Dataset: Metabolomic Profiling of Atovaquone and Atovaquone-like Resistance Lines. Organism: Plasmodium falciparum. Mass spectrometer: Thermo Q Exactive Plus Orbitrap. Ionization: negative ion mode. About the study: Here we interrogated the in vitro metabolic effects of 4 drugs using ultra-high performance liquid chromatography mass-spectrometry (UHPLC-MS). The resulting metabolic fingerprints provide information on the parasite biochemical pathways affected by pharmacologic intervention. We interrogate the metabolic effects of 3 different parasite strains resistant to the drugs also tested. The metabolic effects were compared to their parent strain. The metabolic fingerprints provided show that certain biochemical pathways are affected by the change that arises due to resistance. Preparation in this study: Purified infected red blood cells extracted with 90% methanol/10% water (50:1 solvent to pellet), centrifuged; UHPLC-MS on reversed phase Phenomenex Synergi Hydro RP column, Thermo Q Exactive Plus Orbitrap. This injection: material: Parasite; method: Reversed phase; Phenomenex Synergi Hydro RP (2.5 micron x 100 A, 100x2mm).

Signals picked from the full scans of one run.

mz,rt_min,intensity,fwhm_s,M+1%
524.370,17.93,3.7e5,16,26
485.323,17.95,6.4e5,7,28
471.308,17.96,7.5e5,7,27
258.171,17.97,2.2e6,7,14
285.263,17.98,2.5e6,9,-
332.170,17.98,1.9e6,15,13
258.135,17.98,1.0e6,6,14
346.277,17.98,1.0e6,8,16
274.166,17.98,4.9e5,8,15
452.266,17.98,4.8e5,6,-
470.324,17.98,4.4e5,13,24
294.171,18.01,3.5e5,9,-
467.313,18.04,2.2e6,5,26
274.203,18.05,1.9e6,7,15
441.334,18.05,1.3e6,7,28
489.295,18.05,6.7e5,6,27
302.197,18.06,8.5e5,8,16
346.185,18.06,5.5e5,5,14
481.329,18.06,5.0e5,5,23
455.349,18.06,4.9e5,5,30
483.344,18.06,3.4e5,5,20
401.339,18.07,1.4e6,9,23
264.197,18.07,1.3e6,6,17
522.355,18.09,3.5e5,6,28
270.171,18.10,2.4e6,8,16
300.254,18.10,2.1e6,30,16
286.239,18.10,3.9e5,30,17
451.318,18.11,5.5e5,5,25
468.308,18.12,3.4e5,8,23
301.177,18.14,5.2e5,7,-
351.266,18.15,4.7e5,7,24
282.171,18.16,1.3e6,14,16
437.303,18.18,2.1e6,10,26
536.371,18.18,3.8e5,8,32
311.198,18.19,4.1e6,7,18
475.279,18.19,1.3e6,6,27
453.298,18.20,4.1e6,5,26
470.324,18.23,9.9e5,6,26
268.192,18.24,9.9e5,10,17
286.166,18.24,4.9e5,13,16
298.202,18.25,9.0e6,7,18
525.355,18.25,5.4e5,8,28
268.156,18.29,1.2e6,7,15
258.171,18.29,1.1e6,7,14
298.275,18.32,3.8e5,7,20
343.260,18.33,8.8e5,13,20
356.208,18.34,4.7e5,8,19
256.156,18.36,1.1e6,10,14
313.214,18.37,5.3e5,10,17
312.218,18.41,1.7e6,7,18
280.192,18.41,1.7e6,8,17
252.197,18.41,5.2e5,7,17
266.176,18.42,5.2e5,15,16
509.360,18.43,4.9e5,14,30
312.182,18.44,4.8e5,20,16
329.245,18.46,5.6e5,14,21
523.339,18.46,3.5e5,18,30
367.297,18.47,7.5e5,24,23
284.187,18.47,5.3e5,16,20
272.187,18.48,5.2e5,16,17
522.355,18.48,4.6e5,5,29
342.302,18.49,1.5e6,6,23
295.203,18.49,6.0e5,12,17
413.302,18.50,1.0e6,6,23
264.197,18.50,7.4e5,20,18
306.192,18.50,5.7e5,7,15
536.371,18.51,5.4e5,6,31
481.329,18.53,1.1e6,4,27
346.185,18.53,9.8e5,6,13
467.313,18.53,7.9e5,6,27
322.164,18.53,5.9e5,6,14
523.375,18.53,3.4e5,8,29
537.355,18.54,5.6e5,6,28
345.189,18.54,4.5e5,6,11
253.145,18.54,4.0e5,6,14
316.213,18.55,1.4e6,7,17
580.470,18.55,5.0e5,6,36
296.187,18.56,7.1e6,11,18
399.323,18.56,2.5e6,8,25
339.302,18.56,8.1e5,8,22
298.275,18.58,1.1e6,11,19
339.229,18.58,4.2e5,19,20
402.212,18.58,4.1e5,7,16
318.905,18.59,9.8e5,5,7
316.908,18.59,7.2e5,5,8
481.401,18.59,6.3e5,5,28
370.260,18.61,1.3e6,6,21
305.173,18.61,3.5e5,5,16
288.182,18.62,1.6e6,22,15
328.286,18.63,1.4e6,7,20
425.339,18.66,4.9e5,10,27
343.260,18.68,2.3e6,8,20
326.198,18.70,5.3e5,15,22
282.208,18.71,3.2e6,10,16
371.255,18.72,4.4e5,9,23
327.229,18.73,5.7e5,9,18
366.302,18.74,8.8e5,6,21
342.302,18.75,6.1e5,8,22
315.265,18.78,9.4e5,8,20
302.197,18.78,8.1e5,7,15
315.229,18.78,7.0e5,14,18
252.197,18.78,3.9e5,9,16
359.255,18.79,1.3e6,8,19
469.329,18.79,4.0e5,7,28
348.201,18.80,4.7e5,7,15
485.360,18.80,3.9e5,5,28
324.179,18.80,3.7e5,6,15
281.224,18.80,4.2e6,6,18
298.202,18.80,3.5e6,7,18
314.197,18.80,1.1e6,7,18
553.386,18.80,4.0e5,5,29
385.271,18.81,6.1e6,7,21
334.250,18.81,6.5e5,7,21
310.203,18.82,7.3e6,6,18
329.245,18.82,8.0e5,6,19
359.292,18.82,5.8e5,8,24
368.317,18.82,4.7e5,6,23
328.286,18.85,1.4e6,7,21
365.245,18.86,5.3e5,7,24
381.276,18.86,4.6e5,8,-
312.291,18.89,5.0e6,6,20
374.309,18.89,7.1e5,6,20
397.307,18.89,6.4e5,8,25
455.313,18.91,3.6e5,9,24
401.339,18.92,6.4e5,11,25
579.511,18.92,5.0e5,4,41
326.234,18.94,1.4e7,6,20
266.213,18.94,4.3e6,6,16
354.229,18.94,3.4e6,6,20
254.176,18.94,1.5e6,8,17
493.365,18.94,7.2e5,5,29
280.192,18.95,4.2e6,6,17
340.213,18.95,1.5e6,9,20
383.255,18.95,1.0e6,12,23
344.244,18.95,9.7e5,20,19
300.218,18.95,8.9e5,12,-
284.223,18.95,6.3e5,19,20
353.281,18.95,5.9e5,8,20
354.265,18.95,5.3e5,6,20
509.396,18.95,5.0e5,5,23
385.307,18.95,4.7e5,8,25
328.213,18.95,4.3e5,57,20
302.189,18.95,4.2e5,6,27
316.249,18.97,6.9e5,7,17
282.207,18.98,3.8e6,6,18
342.229,18.98,2.2e6,19,20
314.234,18.99,3.8e5,9,19
359.255,19.01,9.7e5,11,20
295.203,19.01,9.0e5,13,18
357.240,19.01,3.7e5,13,20
330.229,19.02,5.8e5,7,18
286.202,19.02,4.9e5,24,17
355.224,19.02,3.7e5,12,22
416.022,19.03,8.1e6,5,9
296.187,19.03,5.6e6,6,17
256.192,19.03,1.2e6,10,15
402.007,19.03,4.7e5,6,10
402.211,19.03,4.1e5,6,17
293.176,19.05,2.1e6,5,18
369.240,19.06,1.7e6,6,21
309.219,19.06,5.3e5,8,16
343.260,19.07,1.2e7,6,20
283.239,19.07,8.5e5,6,20
371.292,19.07,3.4e5,7,22
312.291,19.08,4.6e6,8,21
374.309,19.08,6.4e5,9,-
373.271,19.08,5.2e5,12,23
319.216,19.08,3.7e5,6,13
396.323,19.08,3.5e5,6,-
353.245,19.09,3.1e6,6,21
575.418,19.09,6.5e5,7,33
702.518,19.09,5.3e5,5,41
348.266,19.09,3.2e6,6,21
697.539,19.09,6.6e5,5,43
428.313,19.10,7.1e5,7,24
342.302,19.12,1.7e6,9,21
276.161,19.12,1.4e6,5,18
269.187,19.13,4.8e5,6,15
509.360,19.15,4.4e5,8,29
326.234,19.16,4.9e6,7,20
266.213,19.16,1.7e6,6,17
383.255,19.16,1.6e6,7,23
316.249,19.16,4.9e5,7,20
493.365,19.17,4.2e5,6,33
483.381,19.19,4.2e5,5,28
413.302,19.20,1.4e6,11,25
322.185,19.20,4.0e5,4,-
265.229,19.21,3.7e6,6,17
341.245,19.21,1.4e6,7,20
264.197,19.21,1.2e6,8,17
380.244,19.21,5.9e5,7,24
325.250,19.21,4.3e5,6,18
300.218,19.22,1.4e6,7,17
360.240,19.22,5.7e5,7,-
716.534,19.24,3.9e5,6,44
634.481,19.24,3.5e5,6,38
650.475,19.25,6.6e5,6,37
668.486,19.25,5.7e5,5,35
735.528,19.26,2.1e6,5,44
472.288,19.26,9.5e5,7,-
757.510,19.26,4.9e5,4,42
449.264,19.26,4.2e5,7,26
415.318,19.26,3.6e5,16,25
367.260,19.27,4.0e7,6,22
326.306,19.27,2.8e7,6,22
388.324,19.27,3.5e6,6,22
473.285,19.27,2.0e6,6,19
653.621,19.27,1.0e6,5,45
366.302,19.27,9.5e5,7,15
387.328,19.27,8.5e5,6,-
408.310,19.27,6.6e5,7,22
357.276,19.27,4.7e5,7,19
667.502,19.27,4.2e5,7,46
467.185,19.27,3.8e5,7,22
652.492,19.27,3.5e5,5,34
256.192,19.28,1.4e6,6,13
295.239,19.28,1.2e6,6,18
324.218,19.28,5.0e5,8,19
320.223,19.28,3.6e5,6,17
395.292,19.32,2.1e6,14,25
703.539,19.32,3.9e5,5,40
268.192,19.32,8.6e6,6,16
677.486,19.32,2.2e6,5,41
335.271,19.32,8.3e5,7,21
435.287,19.32,5.0e5,7,25
350.195,19.33,3.4e5,6,18
578.418,19.34,1.8e6,5,35
636.533,19.34,5.9e5,6,42
374.216,19.34,5.0e5,8,15
309.219,19.35,3.3e6,7,19
369.240,19.35,2.0e6,7,22
345.195,19.35,8.5e5,7,17
447.135,19.36,1.3e6,6,19
536.371,19.36,8.7e5,7,30
349.250,19.37,1.1e6,9,22
394.260,19.37,6.0e5,6,23
334.239,19.39,6.3e5,7,21
371.255,19.40,4.9e5,8,20
299.234,19.41,1.6e6,20,18
278.176,19.41,1.1e6,6,18
316.250,19.41,3.7e5,6,18
280.192,19.42,1.9e6,7,17
275.187,19.42,1.6e6,6,16
329.245,19.43,1.1e6,6,19
354.229,19.45,1.8e6,7,19
337.286,19.46,3.1e6,6,22
266.213,19.46,2.7e6,6,18
330.229,19.47,7.0e5,12,19
544.966,19.47,3.5e5,5,11
270.208,19.51,9.5e5,11,16
277.145,19.51,4.8e5,5,17
252.161,19.51,4.2e5,7,13
326.307,19.52,1.6e7,6,22
388.324,19.52,2.3e6,6,20
432.331,19.52,1.1e6,6,21
408.310,19.52,5.5e5,6,24
431.335,19.52,5.2e5,6,13
409.344,19.53,5.6e6,6,26
357.313,19.53,1.5e6,6,21
515.368,19.53,5.2e5,5,25
387.328,19.53,5.2e5,6,-
381.276,19.54,2.4e6,6,23
437.339,19.54,2.2e6,6,29
254.213,19.56,1.3e6,5,16
313.250,19.56,3.6e5,9,20
341.245,19.59,7.5e5,6,21
557.490,19.59,3.9e5,5,39
461.360,19.62,2.6e6,4,26
292.194,19.62,1.9e6,6,11
483.342,19.62,1.4e6,4,26
512.407,19.62,9.1e5,5,31
511.375,19.62,3.9e5,6,28
596.465,19.62,3.6e5,5,32
459.345,19.62,3.4e5,6,25
336.201,19.62,4.1e6,7,13
335.205,19.62,2.0e6,7,-
312.180,19.62,1.4e6,6,14
487.412,19.62,5.9e5,5,33
513.391,19.62,5.7e5,6,28
291.198,19.62,4.3e5,5,-
389.303,19.62,3.9e5,6,25
483.381,19.63,9.2e5,6,31
316.249,19.64,8.3e5,6,21
394.260,19.65,1.8e6,6,24
565.423,19.65,9.4e5,6,37
256.228,19.65,3.4e5,7,17
312.218,19.67,3.0e6,8,17
358.260,19.67,5.9e5,6,18
282.207,19.68,1.1e7,6,18
277.181,19.68,3.8e6,6,18
388.233,19.68,9.2e5,6,15
503.407,19.68,5.3e5,5,32
387.236,19.68,4.7e5,6,12
368.245,19.68,3.5e5,12,19
555.438,19.69,5.2e5,4,34
272.223,19.70,1.6e6,6,17
360.240,19.70,5.2e5,7,17
594.964,19.72,4.5e5,6,14
344.245,19.74,1.2e6,23,20
359.256,19.74,6.7e5,9,20
443.965,19.76,4.9e5,6,-
308.223,19.77,4.2e5,7,22
283.239,19.77,3.5e5,7,19
323.234,19.78,6.4e5,6,20
383.256,19.79,5.0e5,8,21
297.219,19.79,4.0e5,8,17
484.376,19.80,3.9e5,7,28
332.245,19.80,3.4e5,8,18
263.213,19.82,4.7e6,6,17
527.433,19.82,8.6e5,5,36
490.365,19.82,4.9e5,6,37
299.190,19.82,3.6e5,6,19
409.308,19.85,1.1e6,7,26
635.549,19.85,7.3e5,6,43
428.874,19.86,2.7e6,6,10
488.895,19.86,2.7e6,6,12
401.339,19.86,2.0e6,13,23
426.877,19.86,1.4e6,6,10
486.898,19.86,1.4e6,5,14
432.868,19.86,9.5e5,6,10
492.889,19.86,9.2e5,6,13
477.353,19.86,8.3e5,8,23
560.826,19.86,5.6e5,6,17
264.164,19.86,5.2e5,5,14
302.234,19.86,5.2e5,6,17
318.905,19.86,5.1e5,6,-
464.851,19.86,4.2e5,6,10
316.908,19.86,4.0e5,6,-
425.339,19.86,3.9e5,8,24
476.356,19.86,3.7e5,9,-
371.328,19.87,5.8e6,7,23
325.250,19.87,2.7e6,6,20
265.229,19.87,7.5e5,6,17
504.890,19.87,4.6e5,5,14
430.365,19.88,6.8e5,7,23
337.286,19.88,6.2e5,8,24
330.229,19.88,4.7e5,8,18
328.213,19.89,4.2e5,6,19
277.145,19.89,3.5e5,6,18
284.223,19.91,2.2e6,9,16
394.308,19.91,7.9e5,8,25
347.234,19.91,5.2e5,6,23
299.234,19.92,1.4e6,8,17
324.218,19.92,7.1e5,6,21
335.211,19.92,3.5e5,8,17
358.260,19.93,9.4e5,7,20
468.964,19.95,7.7e5,6,-
425.303,19.96,1.6e6,6,25
361.271,19.96,5.4e5,6,20
264.197,19.96,4.1e5,11,18
479.386,19.96,3.9e5,8,30
644.961,19.97,7.7e5,6,14
351.266,19.99,2.0e6,6,21
292.192,19.99,4.0e5,6,18
365.281,19.99,3.5e5,8,23
310.239,20.00,4.1e5,6,19
393.277,20.00,8.6e5,6,24
356.245,20.01,9.2e5,7,21
411.287,20.04,5.7e5,16,24
484.412,20.06,3.8e5,9,30
326.234,20.07,1.9e7,6,20
266.213,20.07,2.1e6,6,18
533.433,20.07,5.3e5,5,34
415.354,20.07,4.6e5,6,23
399.323,20.07,4.3e5,16,23
369.276,20.08,1.2e6,8,22
554.527,20.08,1.0e6,7,36
343.261,20.08,8.0e5,9,19
354.265,20.08,7.1e5,7,23
401.303,20.08,6.5e5,8,23
371.292,20.08,4.6e5,13,21
435.287,20.08,3.8e5,8,27
413.104,20.08,3.5e5,6,21
353.281,20.12,7.0e5,10,-
389.258,20.12,5.1e5,8,21
485.233,20.12,3.8e5,6,23
413.303,20.13,2.3e6,8,24
270.208,20.13,9.5e5,6,17
415.318,20.14,1.6e6,8,24
423.323,20.14,1.1e6,8,27
455.422,20.14,8.3e5,14,30
493.962,20.14,5.6e5,5,-
391.274,20.14,4.8e5,8,21
340.250,20.14,3.5e5,7,20
487.248,20.14,3.5e5,6,26
265.148,20.15,2.1e6,5,12
375.266,20.16,4.1e5,6,23
346.260,20.17,1.9e6,6,19
342.229,20.17,7.6e5,6,-
694.958,20.21,1.3e6,5,14
399.287,20.21,6.5e5,8,21
437.339,20.21,3.6e5,8,26
302.234,20.23,9.0e5,6,18
417.323,20.28,1.2e7,20,26
343.297,20.28,1.7e6,11,21
269.212,20.28,3.4e5,8,16
568.543,20.29,9.0e5,8,37
357.276,20.29,9.0e5,7,21
393.349,20.29,7.9e5,6,26
340.213,20.29,3.7e5,6,20
